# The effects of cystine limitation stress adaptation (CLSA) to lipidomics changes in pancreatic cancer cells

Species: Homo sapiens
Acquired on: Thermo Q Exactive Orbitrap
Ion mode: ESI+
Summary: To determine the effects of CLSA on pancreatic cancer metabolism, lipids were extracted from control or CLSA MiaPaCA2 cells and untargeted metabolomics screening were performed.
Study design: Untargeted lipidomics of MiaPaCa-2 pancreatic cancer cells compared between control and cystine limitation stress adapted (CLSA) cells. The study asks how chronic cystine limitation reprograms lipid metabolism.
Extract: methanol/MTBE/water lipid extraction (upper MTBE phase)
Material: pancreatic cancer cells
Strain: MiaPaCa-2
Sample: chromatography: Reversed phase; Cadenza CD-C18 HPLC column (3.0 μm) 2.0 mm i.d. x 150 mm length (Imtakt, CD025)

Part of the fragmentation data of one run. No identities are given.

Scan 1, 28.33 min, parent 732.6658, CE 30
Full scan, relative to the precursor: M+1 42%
60.0816(1.000)
59.0612(0.043)

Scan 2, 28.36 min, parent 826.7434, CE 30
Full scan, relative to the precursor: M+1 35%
102.1282(1.000)
85.1018(0.149)

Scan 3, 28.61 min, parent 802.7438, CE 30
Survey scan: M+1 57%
102.1282(1.000)
85.1018(0.155)

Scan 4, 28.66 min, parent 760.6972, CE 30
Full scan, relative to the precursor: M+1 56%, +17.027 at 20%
60.0816(1.000)
184.0734(0.362)
59.0612(0.050)

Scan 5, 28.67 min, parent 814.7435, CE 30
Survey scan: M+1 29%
88.1127(1.000)
71.0863(0.068)

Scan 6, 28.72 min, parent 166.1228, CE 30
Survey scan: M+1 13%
166.1227(1.000)
124.0873(0.008)

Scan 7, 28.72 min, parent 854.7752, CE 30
102.1282(1.000)
85.1018(0.167)

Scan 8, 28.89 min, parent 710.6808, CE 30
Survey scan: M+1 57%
60.0816(1.000)
59.0612(0.058)

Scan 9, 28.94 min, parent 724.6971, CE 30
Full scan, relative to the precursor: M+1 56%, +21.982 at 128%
74.0971(1.000)
57.0707(0.057)

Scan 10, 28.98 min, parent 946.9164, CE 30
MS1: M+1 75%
102.1282(1.000)
85.1018(0.119)

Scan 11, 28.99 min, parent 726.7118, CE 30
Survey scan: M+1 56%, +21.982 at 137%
102.1282(1.000)
85.1018(0.131)
74.0971(0.070)

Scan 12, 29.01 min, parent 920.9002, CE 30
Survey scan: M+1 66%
102.1282(1.000)
85.1018(0.124)

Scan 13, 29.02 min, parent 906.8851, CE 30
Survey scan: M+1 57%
88.1127(1.000)

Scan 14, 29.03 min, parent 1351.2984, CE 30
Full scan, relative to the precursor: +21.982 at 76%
102.1282(1.000)
103.1315(0.071)

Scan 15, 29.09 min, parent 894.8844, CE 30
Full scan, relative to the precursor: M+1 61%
102.1282(1.000)
85.1018(0.129)

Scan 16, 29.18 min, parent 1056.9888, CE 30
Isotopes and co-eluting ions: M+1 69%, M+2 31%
102.1282(1.000)
85.1018(0.127)
88.1127(0.046)

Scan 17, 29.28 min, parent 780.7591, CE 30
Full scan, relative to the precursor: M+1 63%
102.1282(1.000)
85.1018(0.134)

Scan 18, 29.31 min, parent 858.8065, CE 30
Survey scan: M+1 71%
102.1282(1.000)
85.1018(0.155)

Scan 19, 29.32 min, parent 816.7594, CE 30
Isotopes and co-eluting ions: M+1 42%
60.0816(1.000)
59.0612(0.062)

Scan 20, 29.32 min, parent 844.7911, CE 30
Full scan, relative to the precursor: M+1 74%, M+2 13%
88.1127(1.000)
71.0863(0.062)

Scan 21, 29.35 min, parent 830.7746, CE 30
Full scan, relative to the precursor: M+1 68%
74.0971(1.000)

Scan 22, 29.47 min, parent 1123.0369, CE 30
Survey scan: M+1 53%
102.1282(1.000)
85.1018(0.131)
88.1127(0.067)

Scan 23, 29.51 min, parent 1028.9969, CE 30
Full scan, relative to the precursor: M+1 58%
102.1282(1.000)
85.1018(0.089)

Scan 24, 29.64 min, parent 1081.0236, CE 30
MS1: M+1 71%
102.1282(1.000)
85.1018(0.115)

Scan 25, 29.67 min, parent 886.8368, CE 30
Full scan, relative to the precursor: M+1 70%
102.1282(1.000)
85.1018(0.141)

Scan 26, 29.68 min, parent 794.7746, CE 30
88.1127(1.000)
60.0816(0.095)
71.0863(0.056)

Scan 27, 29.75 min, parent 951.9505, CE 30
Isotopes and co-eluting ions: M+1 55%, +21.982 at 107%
102.1282(1.000)
103.1315(0.107)
85.1018(0.075)

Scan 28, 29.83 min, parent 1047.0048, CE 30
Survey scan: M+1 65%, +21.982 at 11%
102.1282(1.000)
88.1127(0.190)
85.1018(0.088)

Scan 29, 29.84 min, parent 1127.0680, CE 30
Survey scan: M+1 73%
102.1282(1.000)
85.1018(0.089)

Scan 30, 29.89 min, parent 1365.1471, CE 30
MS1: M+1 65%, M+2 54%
102.1282(1.000)

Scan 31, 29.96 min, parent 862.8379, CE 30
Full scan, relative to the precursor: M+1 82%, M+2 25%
102.1282(1.000)
85.1018(0.139)

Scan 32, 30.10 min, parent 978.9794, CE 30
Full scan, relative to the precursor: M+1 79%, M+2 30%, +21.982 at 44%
102.1282(1.000)
85.1018(0.062)

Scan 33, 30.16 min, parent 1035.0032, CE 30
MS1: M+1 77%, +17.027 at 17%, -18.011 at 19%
88.1127(1.000)
102.1282(0.140)

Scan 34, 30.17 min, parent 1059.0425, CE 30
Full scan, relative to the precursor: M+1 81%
102.1282(1.000)
85.1018(0.080)

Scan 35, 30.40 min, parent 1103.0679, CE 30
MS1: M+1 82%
102.1282(1.000)
85.1018(0.072)

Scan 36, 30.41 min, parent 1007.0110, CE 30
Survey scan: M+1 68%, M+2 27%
102.1282(1.000)
85.1018(0.067)

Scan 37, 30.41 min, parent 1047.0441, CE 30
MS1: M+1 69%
102.1282(1.000)
85.1018(0.067)

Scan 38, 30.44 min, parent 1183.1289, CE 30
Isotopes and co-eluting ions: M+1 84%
102.1282(1.000)
85.1018(0.059)

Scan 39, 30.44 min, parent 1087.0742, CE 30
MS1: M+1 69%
102.1282(1.000)
85.1018(0.071)

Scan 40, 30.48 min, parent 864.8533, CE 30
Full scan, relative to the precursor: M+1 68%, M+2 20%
102.1282(1.000)
85.1018(0.124)

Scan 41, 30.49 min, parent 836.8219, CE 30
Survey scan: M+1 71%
74.0971(1.000)

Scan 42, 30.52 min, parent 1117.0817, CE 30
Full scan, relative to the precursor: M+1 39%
102.1282(1.000)
85.1018(0.076)

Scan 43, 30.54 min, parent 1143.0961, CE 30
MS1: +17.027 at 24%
88.1127(1.000)
102.1282(0.082)

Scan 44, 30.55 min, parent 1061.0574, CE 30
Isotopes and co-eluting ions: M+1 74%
102.1282(1.000)
85.1018(0.064)

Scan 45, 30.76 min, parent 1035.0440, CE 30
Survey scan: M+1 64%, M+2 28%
102.1282(1.000)
85.1018(0.082)

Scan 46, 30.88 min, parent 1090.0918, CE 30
102.1282(1.000)
103.1315(0.104)
85.1017(0.051)

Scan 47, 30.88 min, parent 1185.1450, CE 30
102.1282(1.000)
85.1018(0.103)
103.1315(0.094)

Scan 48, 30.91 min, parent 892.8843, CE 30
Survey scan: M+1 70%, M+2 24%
102.1282(1.000)
85.1018(0.138)

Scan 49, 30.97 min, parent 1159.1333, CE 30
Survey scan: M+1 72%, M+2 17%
102.1282(1.000)
85.1018(0.100)

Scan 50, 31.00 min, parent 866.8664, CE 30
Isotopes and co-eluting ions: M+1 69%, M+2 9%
102.1282(1.000)
85.1018(0.148)
88.1127(0.045)

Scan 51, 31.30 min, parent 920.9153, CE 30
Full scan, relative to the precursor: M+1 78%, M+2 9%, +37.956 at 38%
102.1282(1.000)
88.1127(0.417)
85.1018(0.122)

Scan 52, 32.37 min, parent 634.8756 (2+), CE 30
226.9514(1.000)
102.1282(0.513)
158.9641(0.285)
88.1127(0.132)
90.9771(0.124)

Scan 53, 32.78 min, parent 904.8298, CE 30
102.1283(1.000)
227.8227(0.782)
74.0971(0.630)
67.0550(0.617)
95.0861(0.601)
81.0705(0.576)
690.6301(0.507)
90.9769(0.461)
409.8466(0.447)
608.7286(0.443)
727.6414(0.439)
93.9661(0.409)
146.0018(0.396)
196.9800(0.395)
63.0021(0.373)
